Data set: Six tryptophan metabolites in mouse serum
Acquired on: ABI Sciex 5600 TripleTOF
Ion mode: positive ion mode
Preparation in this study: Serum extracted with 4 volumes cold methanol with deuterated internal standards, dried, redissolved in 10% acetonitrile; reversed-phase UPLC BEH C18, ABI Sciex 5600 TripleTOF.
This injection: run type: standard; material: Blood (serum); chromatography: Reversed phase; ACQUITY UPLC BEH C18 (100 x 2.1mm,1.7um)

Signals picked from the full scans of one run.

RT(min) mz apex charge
11.22 447.2913 2.1e2 -
11.22 193.1210 1.7e2 -
11.22 229.1426 1.6e2 -
11.22 295.8525 1.4e2 -
11.22 251.1261 1.4e2 -
11.22 786.6025 1.4e2 -
11.22 239.1255 1.1e2 -
11.22 219.1748 1.1e2 -
11.22 397.3824 8.9e1 -
11.22 830.5658 8.5e1 -
11.22 129.0521 6.6e1 -
11.22 226.9520 5.4e1 -
11.27 371.1010 9.6e1 -
11.27 83.9398 7.2e1 -
11.27 237.1471 6.9e1 -
11.27 223.1299 6.3e1 -
11.31 55.0100 1.9e2 -
11.31 177.0904 6.1e1 -
11.35 215.0874 8.3e1 -
11.35 439.2553 7.1e1 -
11.35 191.1050 5.9e1 -
11.40 358.1999 3.0e2 -
11.40 329.1580 2.5e2 -
11.40 355.1090 2.5e2 -
11.40 848.5411 2.5e2 -
11.40 384.3118 2.1e2 -
11.40 286.9217 2.0e2 -
11.40 349.2023 1.6e2 -
11.40 335.1579 1.6e2 -
11.40 99.9682 1.5e2 -
11.40 387.2359 1.5e2 -
11.40 406.7469 1.3e2 -
11.40 398.7589 1.3e2 -
11.40 193.0818 1.3e2 -
11.40 262.8581 1.2e2 -
11.40 331.2050 1.2e2 -
11.40 62.8658 1.2e2 -
11.40 213.1461 1.2e2 -
11.40 267.1572 1.0e2 -
11.40 306.8898 9.4e1 -
11.40 114.0897 8.0e1 -
11.40 79.0206 5.7e1 -
11.40 139.1108 5.1e1 -
11.44 335.1250 5.8e2 -
11.44 96.9604 4.7e2 -
11.44 89.9394 3.3e2 -
11.44 425.1706 1.5e2 -
11.44 277.1412 1.4e2 -
11.44 370.8337 1.4e2 -
11.44 249.1091 1.3e2 -
11.44 128.9697 1.3e2 -
11.44 276.1227 1.1e2 -
11.44 139.9871 1.0e2 -
11.44 205.0864 8.1e1 -
11.44 425.3094 7.8e1 -
11.44 298.8595 7.4e1 -
11.44 202.2157 5.4e1 -
11.48 212.8808 6.2e1 -
11.53 373.1828 1.3e2 -
11.53 332.0974 9.1e1 -
11.53 77.3431 8.5e1 -
11.57 341.1587 2.7e2 -
11.57 830.5504 2.2e2 -
11.57 313.1465 2.1e2 -
11.57 194.1169 2.1e2 -
11.57 145.9290 1.9e2 -
11.57 261.1301 1.9e2 -
11.57 181.0840 1.7e2 -
11.57 221.1532 1.5e2 -
11.57 363.0730 1.4e2 -
11.57 351.0986 1.1e2 -
11.57 229.1408 1.0e2 -
11.57 121.0653 6.3e1 -
11.61 392.2871 2.3e2 -
11.61 335.2162 1.8e2 -
11.61 309.1678 1.5e2 -
11.61 291.1564 1.4e2 -
11.61 154.9661 9.7e1 -
11.61 81.9367 8.3e1 -
11.61 108.9616 8.2e1 -
11.66 117.9341 3.5e2 -
11.66 243.8846 9.7e1 -
11.66 209.1169 9.4e1 -
11.66 211.0950 9.1e1 -
11.66 283.1519 6.3e1 -
11.66 167.1065 6.0e1 -
11.70 383.1826 4.4e2 -
11.70 268.1881 2.8e2 -
11.70 211.1692 2.8e2 -
11.70 273.2528 2.8e2 -
11.70 193.1586 2.3e2 -
11.70 223.1305 1.5e2 -
11.70 175.1484 9.2e1 -
11.70 365.1357 8.1e1 -
11.70 91.5049 7.5e1 -
11.74 158.1540 7.0e2 -
11.74 131.9678 9.9e1 -
11.74 414.2631 7.6e1 -
11.79 207.1367 1.2e2 -
11.79 311.1859 8.8e1 -
